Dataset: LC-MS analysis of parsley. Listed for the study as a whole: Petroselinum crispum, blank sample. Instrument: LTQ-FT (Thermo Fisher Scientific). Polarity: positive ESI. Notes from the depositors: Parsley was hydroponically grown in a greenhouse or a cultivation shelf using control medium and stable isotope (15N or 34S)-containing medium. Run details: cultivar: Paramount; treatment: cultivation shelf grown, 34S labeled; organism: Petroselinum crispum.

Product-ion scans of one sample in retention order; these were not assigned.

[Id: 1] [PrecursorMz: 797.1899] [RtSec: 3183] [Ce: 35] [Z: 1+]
mass;rel_int
261.0947;7
271.1551;100
279.1458;2
313.2456;3
367.1300;3
385.2819;2
403.2194;7
501.1934;2
519.1771;94
549.2672;20
651.2295;2
778.4343;7
779.2282;5

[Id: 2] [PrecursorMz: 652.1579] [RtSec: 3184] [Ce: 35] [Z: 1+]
mass;rel_int
271.0831;100
272.2038;15
403.1911;2
433.1097;5
475.1102;3
519.1291;62
520.1403;14
565.1500;5

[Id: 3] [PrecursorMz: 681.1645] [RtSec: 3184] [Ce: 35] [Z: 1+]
mass;rel_int
258.1584;4
286.1586;11
301.0748;100
433.2588;3
463.1458;6
505.0934;3
531.2515;3
549.1392;56
595.1108;7

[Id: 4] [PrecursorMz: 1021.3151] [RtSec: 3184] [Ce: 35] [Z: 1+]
mass;rel_int
313.1035;2
379.2286;2
433.2301;2
519.1821;37
561.2255;3
691.2896;3
709.3148;4
727.2874;5
813.2853;7
921.2429;4
939.2343;22
957.3058;24
975.1960;100

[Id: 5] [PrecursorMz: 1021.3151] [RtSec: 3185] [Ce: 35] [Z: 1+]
mass;rel_int
313.2028;3
379.2231;3
519.1318;32
560.9753;2
691.2588;5
709.3234;3
727.2423;7
813.2429;7
921.2550;3
939.2427;20
957.3301;20
975.1882;100

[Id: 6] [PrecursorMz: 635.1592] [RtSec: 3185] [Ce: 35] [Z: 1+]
mass;rel_int
255.0852;100
301.2271;4
387.1816;3
417.0750;5
459.1710;2
503.1887;90
549.1945;4
598.3464;7
616.3345;13
617.3668;5

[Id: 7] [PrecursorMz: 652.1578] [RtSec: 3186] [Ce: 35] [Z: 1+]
mass;rel_int
271.0790;100
272.1787;15
433.2145;5
475.1327;3
519.1530;65
520.2734;14
565.1531;5

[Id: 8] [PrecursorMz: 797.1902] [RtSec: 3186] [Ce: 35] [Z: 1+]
mass;rel_int
261.1861;4
271.1263;100
279.0486;3
313.0970;3
367.2750;2
385.1808;2
403.1615;5
519.2001;99
549.1884;17
665.0396;2
778.2816;5
779.3795;7

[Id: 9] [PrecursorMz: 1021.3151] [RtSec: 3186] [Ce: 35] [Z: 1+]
mass;rel_int
313.1207;2
379.2055;2
433.1892;3
519.1791;38
561.2255;3
691.2451;3
709.3228;4
727.3860;6
813.2343;9
921.4093;3
939.1804;22
957.2993;24
975.2341;100

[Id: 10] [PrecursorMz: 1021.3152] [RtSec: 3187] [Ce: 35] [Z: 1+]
mass;rel_int
313.1267;3
379.2293;3
433.2073;2
519.2505;44
561.0691;4
565.2749;2
691.2720;6
709.1324;3
727.3212;7
813.2367;7
921.1667;3
939.2542;27
957.2294;27
975.1914;100
1002.8129;2

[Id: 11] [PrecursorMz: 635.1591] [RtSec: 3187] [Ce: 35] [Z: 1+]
mass;rel_int
255.0392;100
301.2651;2
387.2130;2
417.1583;6
459.1796;2
485.1858;2
503.1741;88
549.1424;4
616.3279;8
617.4036;4

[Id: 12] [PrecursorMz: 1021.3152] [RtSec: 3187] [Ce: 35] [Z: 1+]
mass;rel_int
313.1814;2
519.2452;39
561.2161;3
691.2946;4
709.3553;4
727.3522;6
813.2284;8
921.2639;3
939.2224;22
957.2543;23
975.2505;100

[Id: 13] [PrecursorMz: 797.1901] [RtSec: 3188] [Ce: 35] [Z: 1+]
mass;rel_int
261.2024;3
271.1247;89
313.1590;7
367.1611;2
403.1382;8
519.0976;100
549.1909;20
561.2809;4
651.3017;3
751.4135;3
778.4139;7
779.3549;6

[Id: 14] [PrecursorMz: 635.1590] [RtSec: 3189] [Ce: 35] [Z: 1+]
mass;rel_int
255.0734;100
387.1670;3
417.0561;6
459.2541;3
503.2247;86
549.1281;4
598.3678;3
616.3144;6
617.3406;2

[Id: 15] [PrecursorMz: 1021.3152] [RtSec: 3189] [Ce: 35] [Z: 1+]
mass;rel_int
379.2722;3
519.1771;40
561.2330;2
565.2402;2
691.2493;4
709.2151;4
727.2947;7
813.2109;9
890.1904;3
921.3700;3
939.2500;23
957.2572;28
975.2393;100

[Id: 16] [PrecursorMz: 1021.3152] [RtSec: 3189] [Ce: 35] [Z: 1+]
mass;rel_int
313.0287;3
379.1053;2
433.1091;2
519.1412;36
561.1278;3
691.3442;3
709.2344;3
727.2222;5
813.1648;7
921.4583;3
939.2377;23
957.2351;25
975.2147;100

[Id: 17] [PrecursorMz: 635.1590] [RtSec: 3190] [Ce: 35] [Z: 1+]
mass;rel_int
255.0547;100
256.0312;16
417.1599;5
459.1181;3
503.1850;96
504.2313;19
549.1578;4
617.3608;3

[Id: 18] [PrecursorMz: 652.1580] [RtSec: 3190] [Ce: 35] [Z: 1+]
mass;rel_int
271.0865;100
272.1753;12
403.1839;2
433.1301;6
475.1707;4
519.1751;63
520.1749;14
565.1795;5

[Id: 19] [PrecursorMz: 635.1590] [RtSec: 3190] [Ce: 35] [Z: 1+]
mass;rel_int
255.0251;100
387.1320;2
417.1757;5
459.1528;3
503.1417;87
549.1028;3
616.3391;3

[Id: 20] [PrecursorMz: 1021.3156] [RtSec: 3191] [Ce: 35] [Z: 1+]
mass;rel_int
313.1634;2
379.2905;3
433.1093;3
519.2428;35
561.2432;3
691.2115;3
709.3014;5
727.3549;7
813.1987;9
890.2395;2
921.3760;2
939.3624;24
957.2965;25
975.2675;100

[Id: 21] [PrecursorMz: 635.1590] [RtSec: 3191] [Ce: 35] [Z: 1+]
mass;rel_int
255.0431;100
256.1066;13
387.1840;2
417.0815;5
459.1197;4
503.1844;87
504.2947;20
549.1509;5

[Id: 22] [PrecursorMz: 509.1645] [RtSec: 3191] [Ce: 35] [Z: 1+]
mass;rel_int
189.0604;4
215.1817;3
243.1599;100
261.0998;92
346.8041;3
455.1608;4
463.2786;4
465.4822;5
472.5582;5
473.1631;39
490.4493;20
491.2470;71

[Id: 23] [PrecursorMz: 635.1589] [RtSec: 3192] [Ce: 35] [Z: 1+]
mass;rel_int
255.0543;100
256.1837;13
387.2396;3
417.0965;4
459.1537;3
503.1425;89
504.2419;19
549.0766;4

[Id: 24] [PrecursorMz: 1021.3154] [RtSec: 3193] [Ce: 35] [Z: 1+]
mass;rel_int
313.2408;3
379.1806;2
433.2140;2
519.2331;34
547.2433;2
561.0688;4
691.3526;4
709.3190;5
727.2704;8
813.3464;8
890.2400;4
921.4271;4
939.3644;19
957.3438;25
975.2207;100
1002.5723;3

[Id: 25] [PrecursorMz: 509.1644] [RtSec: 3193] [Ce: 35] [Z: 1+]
mass;rel_int
189.0931;3
243.1531;100
261.1083;91
285.0803;2
347.0164;3
455.0206;5
463.3456;8
465.3331;3
473.0607;53
490.4691;20
491.1240;67

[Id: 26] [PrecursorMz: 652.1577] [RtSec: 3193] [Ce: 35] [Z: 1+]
mass;rel_int
271.1181;100
272.1096;12
403.2411;2
433.1798;4
475.2014;3
519.1561;63
520.2422;14
565.1219;5

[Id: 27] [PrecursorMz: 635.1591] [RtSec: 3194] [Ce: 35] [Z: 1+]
mass;rel_int
255.0494;100
387.2552;4
417.1897;5
459.2281;3
485.1318;2
503.1581;87
549.0743;4

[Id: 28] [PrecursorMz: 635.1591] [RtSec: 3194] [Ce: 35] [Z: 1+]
mass;rel_int
255.0533;100
256.1390;15
387.2333;3
417.1075;4
459.1635;3
503.1642;100
504.1776;19
549.0906;4

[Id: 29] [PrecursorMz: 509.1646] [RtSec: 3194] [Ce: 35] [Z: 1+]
mass;rel_int
188.9678;3
243.0892;100
261.1286;96
455.1036;6
463.2167;4
473.0369;53
490.5131;18
491.2354;79

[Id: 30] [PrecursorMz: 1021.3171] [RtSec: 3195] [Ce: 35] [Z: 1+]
mass;rel_int
313.2643;4
519.2670;44
561.3059;3
691.3414;4
709.0409;4
727.2231;6
773.5128;3
813.2676;7
887.9468;2
889.9462;5
921.2139;4
939.2817;19
957.4470;20
975.3406;100
1002.3081;3
1003.4246;3

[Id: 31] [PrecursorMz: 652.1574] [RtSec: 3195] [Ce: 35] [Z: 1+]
mass;rel_int
271.0861;100
272.1550;12
403.2191;2
433.1528;4
475.1530;3
519.1579;65
520.1760;14
565.1732;7

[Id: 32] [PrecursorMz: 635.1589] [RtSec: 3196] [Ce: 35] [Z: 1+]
mass;rel_int
255.0927;100
387.2003;2
417.0912;6
459.1693;3
503.1825;85
549.1631;4

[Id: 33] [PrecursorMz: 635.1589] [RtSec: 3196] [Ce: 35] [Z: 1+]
mass;rel_int
255.0513;100
256.1021;14
417.1568;5
459.1215;3
503.1689;91
504.2188;19
549.0942;4

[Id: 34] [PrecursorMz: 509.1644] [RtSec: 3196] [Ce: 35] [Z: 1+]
mass;rel_int
189.1105;3
243.1008;100
261.1863;89
346.9348;2
455.0686;6
463.2895;9
465.4282;3
473.0908;52
489.3513;2
490.9573;89

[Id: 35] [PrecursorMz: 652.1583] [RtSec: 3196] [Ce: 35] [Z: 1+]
mass;rel_int
271.0735;100
272.0270;14
403.1472;3
433.0906;5
475.1919;4
519.1467;64
520.1588;14
565.1796;7

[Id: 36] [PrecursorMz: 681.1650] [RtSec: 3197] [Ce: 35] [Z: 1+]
mass;rel_int
258.0470;2
286.1595;9
301.1768;100
463.0699;6
505.2606;4
549.1396;51
595.2667;7
648.3723;3
663.2472;2

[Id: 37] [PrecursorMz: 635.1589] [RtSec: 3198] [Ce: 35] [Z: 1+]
mass;rel_int
255.0681;100
256.0873;15
417.1064;5
459.2225;4
503.1456;90
504.1736;18
549.1028;3

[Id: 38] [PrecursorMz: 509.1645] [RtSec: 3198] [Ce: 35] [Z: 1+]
mass;rel_int
188.9965;4
243.1294;100
261.1511;91
455.1722;7
463.2815;9
465.3413;3
472.5737;3
473.2192;51
490.5071;25
491.1891;69

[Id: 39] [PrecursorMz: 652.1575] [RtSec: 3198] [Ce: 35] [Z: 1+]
mass;rel_int
271.1221;100
272.1653;13
403.2878;3
433.1494;4
475.1843;4
519.1802;63
520.2925;13
565.1523;6

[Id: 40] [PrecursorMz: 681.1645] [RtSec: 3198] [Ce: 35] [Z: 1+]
mass;rel_int
258.0745;2
286.0861;9
301.1484;100
433.1354;2
463.2357;5
505.3439;4
549.2239;48
595.1055;7
